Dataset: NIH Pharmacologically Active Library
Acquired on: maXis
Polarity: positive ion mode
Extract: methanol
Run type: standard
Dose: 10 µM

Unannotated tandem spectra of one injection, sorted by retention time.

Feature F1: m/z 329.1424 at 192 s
Ion m/z   Abund
-------------------
119.061   0.15
131.059   1.00
132.065   0.22
156.031   0.15
161.097   0.18
169.075   0.17
201.041   0.18
229.042   0.17
244.100   0.16
254.067   0.22
264.113   0.17
265.120   0.15
268.091   0.19
272.086   0.20

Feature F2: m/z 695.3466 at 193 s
Ion m/z   Abund
-------------------
255.080   0.19
284.111   0.16
296.114   0.27
328.133   0.22
339.149   0.21
376.014   0.17
383.831   0.16
390.426   0.18
474.216   0.39
475.217   0.20
506.228   0.31
564.303   0.21
663.311   0.21
695.337   1.00

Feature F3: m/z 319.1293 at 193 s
Ion m/z   Abund
-------------------
120.086   0.16
121.052   0.07
133.049   0.09
136.062   0.10
137.074   0.08
147.918   0.07
163.972   0.09
171.081   0.08
184.089   0.08
187.083   1.00
188.081   0.07
224.092   0.13
238.107   0.36
239.114   0.13

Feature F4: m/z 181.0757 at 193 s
Ion m/z   Abund
-------------------
97.970    0.12
118.060   0.12
118.939   0.16
140.948   0.12
151.040   0.12
153.062   0.17
154.065   0.37
155.068   0.19
166.053   0.11
171.905   0.16
179.055   0.17
181.072   1.00

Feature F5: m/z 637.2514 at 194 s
Ion m/z   Abund
-------------------
222.880   0.22
228.820   0.21
231.063   0.24
238.106   1.00
239.119   0.22
244.788   0.24
269.268   0.20
345.905   0.27
373.156   0.95
374.161   0.43
375.170   0.30
386.847   0.21
470.860   0.20
569.321   0.21

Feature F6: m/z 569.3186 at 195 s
Ion m/z   Abund
-------------------
95.971    0.30
184.933   0.31
209.159   0.34
243.001   0.32
254.832   0.33
261.005   0.37
271.007   0.63
273.012   0.56
343.924   0.30
351.659   0.25
352.858   0.29
370.837   0.43
388.847   0.28
569.314   1.00

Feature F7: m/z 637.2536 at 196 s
Ion m/z   Abund
-------------------
154.089   0.05
163.081   0.06
215.934   0.06
238.106   0.54
240.121   0.05
320.902   0.05
348.939   0.06
373.162   1.00
374.163   0.31
375.174   0.13
385.236   0.05
477.000   0.06
505.207   0.14
506.200   0.09

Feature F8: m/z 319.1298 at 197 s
Ion m/z   Abund
-------------------
106.065   0.25
120.079   0.21
121.051   0.51
149.067   0.19
152.036   0.21
187.083   0.59
210.074   0.17
221.078   0.28
223.083   0.19
224.090   0.43
225.098   0.43
226.109   0.16
238.107   1.00
239.107   0.21

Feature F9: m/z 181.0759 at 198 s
Ion m/z   Abund
-------------------
99.960    0.13
125.951   0.16
132.066   0.13
136.936   0.13
146.031   0.16
153.055   0.17
154.064   0.30
155.054   0.14
155.071   0.18
156.061   0.16
181.073   1.00

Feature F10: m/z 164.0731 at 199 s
Ion m/z   Abund
-------------------
67.098    0.28
81.005    0.23
82.007    0.28
100.962   0.19
117.053   0.38
118.052   0.25
131.059   0.87
132.068   0.19
133.081   0.21
140.022   0.20
141.031   0.21
145.070   0.24
146.067   0.22
154.041   1.00

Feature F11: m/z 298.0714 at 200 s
Ion m/z   Abund
-------------------
73.905    0.12
107.878   0.11
136.013   0.11
160.958   0.07
180.067   0.09
181.074   0.09
207.031   0.08
208.035   1.00
209.830   0.09
216.034   0.09
232.023   0.08
253.005   0.07
267.990   0.09
280.005   0.10

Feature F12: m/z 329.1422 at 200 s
Ion m/z   Abund
-------------------
78.919    0.12
131.059   1.00
132.064   0.22
133.065   0.14
137.928   0.12
146.071   0.37
154.036   0.15
156.039   0.14
159.079   0.16
164.053   0.16
197.080   0.28
201.123   0.13
205.006   0.15
239.045   0.13

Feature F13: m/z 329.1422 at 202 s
Ion m/z   Abund
-------------------
45.034    0.17
91.882    0.14
120.055   0.14
131.007   0.15
131.060   1.00
132.065   0.35
133.064   0.14
146.071   0.20
154.037   0.24
169.072   0.18
195.076   0.17
197.083   0.61
199.082   0.17
270.082   0.13

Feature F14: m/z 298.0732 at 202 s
Ion m/z   Abund
-------------------
132.048   0.21
173.923   0.16
178.999   0.20
194.889   0.17
207.037   0.27
208.034   1.00
209.029   0.21
209.107   0.22
210.023   0.17
212.053   0.18
254.988   0.20
260.166   0.18
269.994   0.18
296.141   0.19

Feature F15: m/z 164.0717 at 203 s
Ion m/z   Abund
-------------------
99.004    0.23
117.054   0.28
118.064   0.41
119.035   0.30
119.063   0.29
122.056   0.28
130.063   0.29
131.059   0.88
132.068   0.30
133.066   0.37
138.008   0.54
139.016   0.25
154.038   1.00
156.036   0.25

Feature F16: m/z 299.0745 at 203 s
Ion m/z   Abund
-------------------
101.950   0.10
107.088   0.12
153.060   0.09
154.054   0.10
165.103   0.08
179.059   0.09
181.069   0.10
208.036   0.35
209.034   1.00
209.228   0.10
210.035   0.11
236.994   0.08
239.067   0.09
270.994   0.10

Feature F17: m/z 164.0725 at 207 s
Ion m/z   Abund
-------------------
91.073    0.13
94.058    0.13
104.048   0.13
105.059   0.13
112.000   0.12
113.005   0.16
117.055   0.12
118.063   0.16
119.065   0.39
131.059   1.00
132.063   0.34
133.074   0.29
154.042   0.85
156.041   0.16

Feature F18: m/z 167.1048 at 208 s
Ion m/z   Abund
-------------------
98.998    0.40
104.063   0.50
105.050   0.38
109.108   0.42
114.919   0.58
117.056   0.50
118.065   0.63
130.866   0.57
131.060   0.88
132.062   1.00
133.077   0.28
140.047   0.60
156.032   0.33
157.043   0.53

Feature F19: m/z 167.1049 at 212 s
Ion m/z   Abund
-------------------
58.975    0.11
91.052    0.55
104.049   0.32
117.062   0.76
131.032   0.59
131.058   1.00
131.906   0.16
132.066   0.55
133.070   0.42
134.082   0.35
153.038   0.44
156.034   0.73

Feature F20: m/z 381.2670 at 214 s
Ion m/z   Abund
-------------------
106.073   0.19
120.042   0.33
146.049   0.52
157.166   0.19
174.077   1.00
175.006   0.29
187.086   0.22
228.125   0.18
256.911   0.19
265.131   0.75
314.212   0.19
319.150   0.22
336.202   0.25
344.924   0.19

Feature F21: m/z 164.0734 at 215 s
Ion m/z   Abund
-------------------
104.050   0.21
107.071   0.26
113.127   0.14
118.063   0.19
119.067   0.13
131.060   0.96
132.066   0.33
132.089   0.13
133.072   0.27
138.005   0.18
139.014   0.18
141.009   0.17
154.040   1.00
156.037   0.17

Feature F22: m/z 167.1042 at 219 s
Ion m/z   Abund
-------------------
104.049   0.15
105.055   0.04
117.057   0.09
118.064   0.23
119.068   0.11
131.060   1.00
132.065   0.23
133.073   0.04
138.011   0.06
140.009   0.11
141.014   0.14
154.041   0.05
156.038   0.59
157.041   0.06

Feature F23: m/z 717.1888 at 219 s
Ion m/z   Abund
-------------------
56.023    0.30
131.060   1.00
132.064   0.62
197.085   0.39
199.080   0.48
222.992   0.33
325.122   0.75
327.113   0.28
327.137   0.48
389.053   0.68
391.055   0.47
392.062   0.40
405.041   0.33
406.042   0.31

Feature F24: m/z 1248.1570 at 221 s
Ion m/z   Abund
-------------------
52.950    0.31
132.070   0.28
134.075   0.23
195.065   0.34
197.065   0.27
326.121   0.29
327.133   1.00
328.137   0.37
329.133   0.87
559.773   0.24
815.635   0.23
833.794   0.23
951.799   0.29
1014.569  0.34

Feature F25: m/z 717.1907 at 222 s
Ion m/z   Abund
-------------------
131.030   0.14
131.060   1.00
132.070   0.16
195.062   0.19
197.079   0.14
210.991   0.19
223.000   0.17
325.120   0.52
327.121   0.20
389.057   0.57
390.055   0.23
391.055   0.43
393.061   0.16
501.810   0.14

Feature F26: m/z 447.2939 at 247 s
Ion m/z   Abund
-------------------
149.917   0.19
177.085   0.19
198.030   0.27
212.810   0.15
259.037   0.19
278.890   0.18
281.095   0.29
307.185   0.15
337.937   0.20
342.139   0.21
393.440   0.20
397.791   0.15
443.201   0.17
447.294   1.00

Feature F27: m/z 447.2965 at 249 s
Ion m/z   Abund
-------------------
117.142   0.25
153.058   0.26
202.112   0.18
203.095   0.26
234.068   0.21
258.963   0.20
265.124   0.25
319.228   0.21
325.888   0.31
361.279   0.23
372.764   0.22
397.204   0.23
445.253   0.28
447.293   1.00

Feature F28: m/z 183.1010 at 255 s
Ion m/z   Abund
-------------------
97.965    0.46
98.960    0.44
101.950   0.58
111.039   0.41
130.948   0.59
131.041   0.49
133.065   0.51
138.961   0.44
154.064   0.51
155.061   0.47
166.050   0.30
179.063   0.67
181.074   1.00

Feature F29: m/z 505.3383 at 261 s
Ion m/z   Abund
-------------------
149.051   0.10
167.851   0.07
179.959   0.08
192.065   0.12
268.913   0.07
295.186   0.07
322.894   0.07
347.153   0.09
413.233   0.07
413.796   0.11
420.793   0.08
460.795   0.08
466.835   0.08
505.333   1.00

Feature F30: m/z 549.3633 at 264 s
Ion m/z   Abund
-------------------
115.964   1.00
185.020   0.52
225.927   0.39
270.999   0.45
287.129   0.49
293.155   0.39
299.934   0.48
335.822   0.46
387.988   0.54
392.454   0.37
398.157   0.40
436.473   0.46
545.977   0.45
549.361   0.85

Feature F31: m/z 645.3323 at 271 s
Ion m/z   Abund
-------------------
141.068   1.00
147.152   0.35
168.078   0.37
205.052   0.48
234.053   0.42
289.954   0.34
290.190   0.64
292.205   0.49
338.831   0.35
354.124   0.66
355.133   0.51
409.730   0.39
434.956   0.34
487.315   0.43

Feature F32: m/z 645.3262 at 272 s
Ion m/z   Abund
-------------------
107.096   0.29
141.067   1.00
174.104   0.26
198.038   0.27
205.094   0.25
250.028   0.42
290.190   0.47
291.178   0.24
313.190   0.25
336.161   0.26
354.128   0.27
355.217   0.26
356.122   0.31
481.169   0.29

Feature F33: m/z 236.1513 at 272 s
Ion m/z   Abund
-------------------
106.043   0.25
131.009   0.27
141.999   0.23
148.020   0.24
149.065   0.30
150.961   0.26
151.963   0.48
156.101   0.25
170.002   1.00
171.007   0.42
177.982   0.41
206.905   0.29
206.965   0.78
207.023   0.29

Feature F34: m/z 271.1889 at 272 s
Ion m/z   Abund
-------------------
139.001   0.34
148.187   0.19
149.106   0.17
168.008   0.65
169.013   0.19
174.978   0.19
187.102   0.19
202.974   1.00
203.964   0.19
204.972   0.19
231.014   0.45
232.021   0.24
233.000   0.22
233.016   0.38

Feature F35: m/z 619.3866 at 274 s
Ion m/z   Abund
-------------------
141.068   1.00
142.066   0.28
162.977   0.12
232.028   0.15
239.920   0.12
264.919   0.12
270.982   0.12
286.963   0.19
292.201   0.39
293.198   0.15
297.982   0.13
319.932   0.13
385.169   0.11
440.196   0.11

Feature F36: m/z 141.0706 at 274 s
Ion m/z   Abund
-------------------
53.934    0.06
91.050    0.05
98.010    0.06
102.047   0.07
113.042   0.05
113.929   0.06
115.053   1.00
116.055   0.15
121.938   0.07
139.049   0.07
141.069   0.41

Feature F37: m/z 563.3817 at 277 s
Ion m/z   Abund
-------------------
236.908   0.03
267.964   0.04
325.974   0.02
331.792   0.03
338.090   0.03
352.974   0.03
368.789   0.02
371.289   0.03
414.813   0.02
429.234   0.02
433.798   0.03
475.805   0.03
551.072   0.03
563.374   1.00

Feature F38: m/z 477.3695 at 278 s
Ion m/z   Abund
-------------------
175.212   0.10
223.871   0.11
226.769   0.11
233.079   0.10
250.173   1.00
250.227   0.10
251.180   0.24
252.183   0.12
267.091   0.08
271.894   0.08
279.212   0.08
341.219   0.09
439.133   0.12
475.293   0.08

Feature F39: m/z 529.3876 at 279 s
Ion m/z   Abund
-------------------
123.112   0.33
140.142   1.00
140.167   0.40
185.121   0.31
203.016   0.34
203.132   0.25
210.888   0.29
242.086   0.24
251.166   0.24
252.050   0.24
298.268   0.32
301.156   0.26
342.253   0.29
529.392   0.64

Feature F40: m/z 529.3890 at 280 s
Ion m/z   Abund
-------------------
102.083   0.47
123.116   0.93
141.140   0.53
187.064   0.46
237.881   0.55
250.173   0.47
268.218   0.48
282.241   0.47
342.255   1.00
396.879   0.51
404.092   0.48
436.036   0.49
475.237   0.46
482.377   0.47

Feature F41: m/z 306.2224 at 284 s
Ion m/z   Abund
-------------------
60.895    0.11
107.086   0.13
129.071   0.12
152.069   0.13
153.071   0.12
154.076   0.11
154.964   0.11
154.988   0.11
155.083   1.00
156.089   0.20
156.109   0.13
172.179   0.10
199.084   0.11
208.129   0.13

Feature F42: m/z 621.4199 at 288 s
Ion m/z   Abund
-------------------
245.084   0.66
274.137   0.94
316.042   0.94
384.100   0.86
394.839   0.82
405.024   0.78
419.879   0.80
434.935   0.94
451.075   0.86
464.365   1.00
483.240   0.86
510.788   0.86
569.311   0.68
618.213   0.66

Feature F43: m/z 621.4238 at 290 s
Ion m/z   Abund
-------------------
215.122   0.02
262.892   0.03
313.200   0.02
334.182   0.02
355.911   0.02
364.855   0.03
373.871   0.03
391.768   0.02
424.373   0.02
455.907   0.02
474.373   0.03
579.587   0.02
603.397   0.03
621.416   1.00

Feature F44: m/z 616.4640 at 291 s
Ion m/z   Abund
-------------------
87.102    0.96
117.088   0.74
216.060   0.91
259.133   0.91
304.922   0.92
324.032   0.87
338.848   0.75
357.118   0.77
424.837   0.85
428.862   0.94
438.216   0.75
453.484   0.92
487.322   0.75
552.844   1.00

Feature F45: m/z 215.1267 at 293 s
Ion m/z   Abund
-------------------
105.069   0.47
142.051   0.47
152.059   1.00
154.984   0.49
155.049   0.38
163.969   0.53
168.072   0.38
169.070   0.45
171.064   0.48
180.029   0.63
182.075   0.48
183.092   0.52
184.096   0.53
185.106   0.45

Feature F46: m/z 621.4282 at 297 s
Ion m/z   Abund
-------------------
141.071   0.58
149.039   0.67
248.863   0.71
295.186   0.60
299.979   0.70
301.377   0.59
346.153   0.60
350.130   0.58
410.156   0.59
476.822   0.66
534.826   0.55
551.152   0.59
566.784   0.60
619.395   1.00

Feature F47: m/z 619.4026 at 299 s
Ion m/z   Abund
-------------------
163.068   0.48
245.087   0.44
318.194   0.45
345.139   0.43
380.846   0.41
398.975   0.54
419.003   0.41
436.315   0.50
452.887   0.44
469.221   0.43
473.027   0.45
485.348   0.52
543.859   0.43
619.409   1.00

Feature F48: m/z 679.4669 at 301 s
Ion m/z   Abund
-------------------
143.083   0.13
202.109   0.12
377.973   0.16
385.803   0.14
386.417   0.13
406.203   0.20
430.381   0.21
454.956   0.18
466.831   0.19
480.807   0.13
541.031   0.13
631.923   0.16
677.419   0.17
679.460   1.00

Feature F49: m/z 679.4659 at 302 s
Ion m/z   Abund
-------------------
242.055   0.08
347.220   0.09
422.358   0.10
426.011   0.08
445.021   0.12
465.893   0.08
476.074   0.09
480.811   0.13
487.129   0.12
513.180   0.12
530.164   0.10
563.371   0.09
672.547   0.11
679.461   1.00

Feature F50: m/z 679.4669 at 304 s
Ion m/z   Abund
-------------------
123.077   0.02
250.183   0.03
360.012   0.02
387.239   0.02
421.770   0.02
471.037   0.02
491.140   0.03
549.932   0.03
583.047   0.02
584.033   0.02
629.104   0.03
632.999   0.02
670.464   0.03
679.458   1.00

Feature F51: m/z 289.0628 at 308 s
Ion m/z   Abund
-------------------
65.897    0.13
101.981   0.12
139.071   0.16
141.070   0.29
176.066   0.14
178.075   0.43
179.078   0.67
180.091   0.38
183.065   0.23
185.072   0.40
197.076   0.16
199.093   0.23
200.091   1.00
263.009   0.12

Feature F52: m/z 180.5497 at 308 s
Ion m/z   Abund
-------------------
91.050    0.27
126.047   0.30
128.056   0.32
146.048   0.26
151.040   0.37
151.058   0.27
152.061   0.44
153.067   0.26
170.056   0.27
172.058   0.34
174.039   0.36
176.062   0.26
177.074   0.34
178.077   1.00

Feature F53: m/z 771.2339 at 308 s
Ion m/z   Abund
-------------------
181.098   0.39
239.052   0.35
240.052   0.15
257.057   0.15
275.075   0.27
283.042   0.37
284.044   0.30
301.053   0.46
319.066   0.30
337.077   0.36
527.130   0.38
528.136   0.30
545.144   1.00
546.148   0.33

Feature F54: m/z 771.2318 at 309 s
Ion m/z   Abund
-------------------
181.102   0.13
239.052   0.18
275.077   0.10
283.040   0.38
301.051   0.15
302.056   0.12
319.064   0.19
320.062   0.10
337.073   0.13
527.130   0.26
528.135   0.12
545.143   1.00
546.142   0.34
549.146   0.11

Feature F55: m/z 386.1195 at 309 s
Ion m/z   Abund
-------------------
118.075   0.25
148.022   0.25
152.063   0.32
178.077   0.53
179.085   0.47
184.087   0.25
197.076   0.38
199.089   1.00
200.094   0.37
236.030   0.24
255.023   0.33
283.038   0.45
316.202   0.22
319.056   0.34

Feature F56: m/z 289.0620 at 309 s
Ion m/z   Abund
-------------------
141.068   0.58
152.069   0.37
153.056   0.34
178.077   1.00
179.081   0.78
180.087   0.55
183.059   0.50
184.067   0.61
185.066   0.53
197.070   0.55
198.077   0.33
199.088   0.46
200.095   0.66
201.092   0.38

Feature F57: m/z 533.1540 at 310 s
Ion m/z   Abund
-------------------
86.926    0.12
158.062   0.16
198.910   0.19
200.094   0.24
202.208   0.21
220.105   0.15
265.095   0.16
276.184   0.17
289.060   1.00
290.062   0.37
291.063   0.38
387.016   0.22
485.286   0.18
531.325   0.14

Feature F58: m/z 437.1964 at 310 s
Ion m/z   Abund
-------------------
78.011    0.24
169.045   0.19
178.013   0.20
180.978   0.20
241.919   0.21
251.116   0.24
283.030   0.28
284.260   0.22
303.118   0.33
304.120   0.28
318.919   0.28
364.920   0.25
421.284   0.23
437.193   1.00

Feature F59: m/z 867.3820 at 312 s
Ion m/z   Abund
-------------------
220.849   0.03
244.051   0.04
250.945   0.04
257.952   0.03
288.917   0.03
295.925   0.03
371.140   0.04
437.190   0.06
453.167   1.00
453.277   0.03
454.171   0.16
455.175   0.16
456.175   0.04
498.005   0.04

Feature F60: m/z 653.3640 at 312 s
Ion m/z   Abund
-------------------
143.111   0.10
157.912   0.10
187.053   0.10
225.013   0.08
303.128   0.11
375.906   0.10
391.182   0.08
437.117   0.09
437.193   1.00
438.192   0.39
439.186   0.13
478.109   0.08
565.131   0.08
607.370   0.08

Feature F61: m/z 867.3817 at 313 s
Ion m/z   Abund
-------------------
123.137   0.03
328.800   0.03
370.940   0.04
373.136   0.04
382.039   0.05
410.107   0.04
437.193   0.06
443.179   0.04
453.166   1.00
454.171   0.29
455.165   0.14
597.184   0.04
660.717   0.03
752.032   0.04

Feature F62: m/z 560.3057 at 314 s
Ion m/z   Abund
-------------------
62.045    0.09
144.106   0.09
146.047   0.09
147.826   0.09
151.961   0.09
174.077   1.00
175.081   0.11
237.100   0.08
241.795   0.10
265.131   0.75
266.134   0.20
336.205   0.34
371.093   0.09
393.230   0.10

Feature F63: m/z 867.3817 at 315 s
Ion m/z   Abund
-------------------
129.988   0.16
193.086   0.22
332.281   0.17
421.377   0.15
432.816   0.14
437.208   0.29
453.163   1.00
454.174   0.39
455.193   0.13
457.361   0.12
526.056   0.12
566.891   0.12
588.799   0.18
626.729   0.13

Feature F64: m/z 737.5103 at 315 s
Ion m/z   Abund
-------------------
239.168   0.88
295.031   0.76
311.884   0.84
329.233   1.00
427.017   0.88
428.878   0.73
438.190   0.82
453.153   0.78
548.094   0.82
568.731   0.86
590.969   0.73
596.114   0.78
610.949   0.78
713.076   0.84

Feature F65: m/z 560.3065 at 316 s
Ion m/z   Abund
-------------------
46.956    0.14
146.048   0.24
165.010   0.15
174.078   1.00
175.082   0.25
187.079   0.22
189.015   0.15
237.099   0.30
242.991   0.14
244.915   0.14
264.851   0.14
265.131   0.88
266.141   0.25
336.207   0.48

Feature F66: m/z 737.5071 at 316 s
Ion m/z   Abund
-------------------
133.985   0.74
230.929   0.66
278.212   0.86
320.185   0.67
341.226   0.69
356.911   0.67
361.199   0.72
413.905   1.00
453.140   0.62
522.319   0.62
524.911   0.74
529.011   0.74
590.834   0.64
599.394   0.79

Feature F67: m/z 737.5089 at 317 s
Ion m/z   Abund
-------------------
116.070   0.06
233.225   0.06
294.916   0.08
437.167   0.06
438.204   0.06
448.201   0.07
468.371   0.09
477.726   0.06
478.784   0.08
553.589   0.08
593.780   0.07
638.137   0.07
726.968   0.07
737.500   1.00

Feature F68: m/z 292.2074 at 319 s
Ion m/z   Abund
-------------------
109.099   0.10
115.107   0.15
116.063   0.13
125.119   0.03
141.068   1.00
168.920   0.10
174.018   0.11
191.084   0.10
194.919   0.09
237.847   0.13
251.094   0.13
262.870   0.10
275.223   0.15
275.930   0.14

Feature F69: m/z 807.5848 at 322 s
Ion m/z   Abund
-------------------
357.279   0.06
415.280   1.00
416.283   0.32
417.287   0.05
431.245   0.02
433.290   0.10
434.292   0.04

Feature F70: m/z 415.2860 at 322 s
Ion m/z   Abund
-------------------
103.055   0.10
107.084   0.09
107.104   0.09
119.084   0.30
120.087   0.15
133.099   0.17
181.120   0.10
201.165   0.18
221.150   0.14
357.274   0.14
395.222   0.13
396.208   0.10
413.236   0.10
415.280   1.00

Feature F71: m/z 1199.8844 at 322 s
Ion m/z   Abund
-------------------
415.281   1.00
416.283   0.29
417.286   0.06
433.288   0.12
434.293   0.02
807.565   0.05
808.579   0.02

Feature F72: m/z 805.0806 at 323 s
Ion m/z   Abund
-------------------
339.262   0.02
357.278   0.16
358.279   0.02
412.271   0.03
412.777   0.02
415.280   1.00
416.283   0.21
417.287   0.02
431.241   0.04
433.287   0.08
449.255   0.06

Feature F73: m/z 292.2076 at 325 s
Ion m/z   Abund
-------------------
97.094    0.22
112.033   0.20
117.958   0.14
132.123   0.16
140.103   0.13
141.069   1.00
148.153   0.24
151.111   0.15
194.917   0.14
198.083   0.15
200.086   0.15
239.951   0.15
244.925   0.20
256.086   0.16

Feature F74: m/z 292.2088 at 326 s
Ion m/z   Abund
-------------------
98.000    0.22
113.963   0.14
115.063   0.24
131.169   0.09
141.067   1.00
142.072   0.45
152.952   0.16
160.986   0.22
166.859   0.09
170.910   0.15
180.991   0.26
225.135   0.17
253.962   0.05

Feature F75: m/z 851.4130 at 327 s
Ion m/z   Abund
-------------------
133.985   0.33
255.293   0.29
335.169   0.31
337.104   0.35
425.966   0.29
437.194   1.00
438.192   0.75
439.742   0.38
470.912   0.33
555.641   0.39
630.767   0.32
677.994   0.30
693.746   0.29
808.006   0.33

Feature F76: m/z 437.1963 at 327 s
Ion m/z   Abund
-------------------
52.063    0.32
133.063   0.26
133.099   0.29
205.026   0.28
214.929   0.29
237.092   0.27
285.907   0.30
287.315   0.26
297.128   0.29
301.905   0.30
328.840   0.32
344.385   0.27
393.183   0.29
437.196   1.00

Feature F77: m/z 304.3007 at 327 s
Ion m/z   Abund
-------------------
91.048    1.00
91.067    0.44
107.148   0.35
109.099   0.40
143.068   0.49
147.101   0.45
169.088   0.49
170.073   0.67
176.019   0.37
183.110   0.43
189.152   0.46
212.240   0.54
213.230   0.40
246.166   0.29

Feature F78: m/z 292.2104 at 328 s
Ion m/z   Abund
-------------------
74.059    0.19
101.974   0.19
115.028   0.19
115.963   0.13
124.986   0.19
141.068   1.00
142.068   0.20
150.871   0.17
181.039   0.17
185.898   0.25
234.945   0.19
249.116   0.14
262.121   0.21
290.180   0.18

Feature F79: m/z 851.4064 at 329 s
Ion m/z   Abund
-------------------
244.888   0.19
275.077   0.24
291.107   0.21
303.110   0.24
386.851   0.21
396.934   0.27
437.186   1.00
438.193   0.56
442.778   0.22
510.385   0.25
619.853   0.23
697.747   0.23
719.811   0.20
807.989   0.22

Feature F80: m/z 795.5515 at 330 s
Ion m/z   Abund
-------------------
107.967   0.22
236.988   0.14
315.130   0.14
391.910   0.16
420.924   0.17
448.045   0.14
460.048   0.17
472.269   0.14
478.697   0.15
564.970   0.16
637.820   0.15
678.720   0.16
738.942   0.19
795.545   1.00

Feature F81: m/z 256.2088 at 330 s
Ion m/z   Abund
-------------------
103.051   0.26
108.071   0.33
115.984   0.27
130.084   0.21
151.935   0.30
154.064   0.21
156.079   0.42
170.092   0.22
171.105   1.00
172.180   0.21
185.112   0.25
186.961   0.31
241.044   0.22
256.210   0.84

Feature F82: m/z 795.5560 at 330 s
Ion m/z   Abund
-------------------
117.978   1.00
301.222   0.74
344.774   0.81
372.453   0.79
405.158   0.94
464.911   0.91
507.306   0.66
521.898   0.81
542.992   0.74
613.774   0.64
638.667   0.79
651.649   0.70
659.119   0.68
688.761   0.74

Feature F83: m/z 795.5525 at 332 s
Ion m/z   Abund
-------------------
129.990   0.23
345.882   0.15
370.082   0.16
402.824   0.17
403.236   0.17
434.964   0.13
480.431   0.14
491.779   0.23
517.269   0.15
648.958   0.18
708.174   0.14
726.748   0.14
732.318   0.15
795.543   1.00

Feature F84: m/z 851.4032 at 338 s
Ion m/z   Abund
-------------------
218.936   0.17
349.147   0.14
374.764   0.16
390.295   0.15
419.002   0.17
436.101   0.15
437.192   1.00
438.182   0.32
438.213   0.35
438.324   0.14
439.183   0.14
602.370   0.14
619.792   0.16
835.984   0.15

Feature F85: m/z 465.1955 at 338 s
Ion m/z   Abund
-------------------
126.978   0.78
134.091   0.96
214.921   0.86
220.911   0.92
248.805   0.61
250.920   0.92
263.134   0.63
264.126   0.57
281.051   0.59
342.232   0.61
383.074   1.00
400.128   0.61
409.265   0.84
463.289   0.63

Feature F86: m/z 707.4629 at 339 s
Ion m/z   Abund
-------------------
114.093   0.17
301.083   0.16
370.825   0.19
392.296   0.14
393.321   0.17
411.253   0.20
415.279   0.16
417.147   0.26
452.166   0.16
552.727   0.17
573.126   0.15
604.414   0.15
661.456   0.21
707.453   1.00

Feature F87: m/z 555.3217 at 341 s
Ion m/z   Abund
-------------------
132.852   0.25
139.995   0.22
155.056   0.21
177.031   0.23
195.066   0.22
233.089   0.52
234.090   0.24
289.149   1.00
290.152   0.21
307.155   0.23
321.954   0.21
346.919   0.27
354.887   0.21
376.685   0.20

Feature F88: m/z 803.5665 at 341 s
Ion m/z   Abund
-------------------
80.076    0.19
325.320   0.19
376.002   0.15
376.651   0.15
466.955   0.14
469.190   0.23
532.821   0.16
537.395   1.00
538.394   0.34
539.384   0.15
637.172   0.21
659.250   0.14
672.997   0.16
684.560   0.19

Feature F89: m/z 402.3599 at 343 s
Ion m/z   Abund
-------------------
79.969    0.25
109.098   0.20
110.949   0.19
123.119   0.19
135.118   0.20
172.882   0.22
178.999   0.28
189.059   0.21
215.881   0.28
248.134   0.27
283.259   1.00
283.318   0.26
284.260   0.19
316.835   0.20

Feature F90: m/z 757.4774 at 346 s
Ion m/z   Abund
-------------------
199.097   0.17
202.106   0.17
226.949   0.19
234.186   0.22
287.140   0.18
376.199   0.15
465.816   0.15
518.755   0.20
524.282   0.17
561.663   0.15
567.684   0.15
626.685   0.17
710.082   0.16
757.470   1.00

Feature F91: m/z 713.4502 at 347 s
Ion m/z   Abund
-------------------
186.084   0.09
190.012   0.07
271.009   0.07
271.151   0.07
287.139   0.06
318.854   0.07
334.207   0.07
385.721   0.07
391.196   0.06
493.798   0.09
494.816   0.06
535.793   0.08
585.062   0.06
713.442   1.00
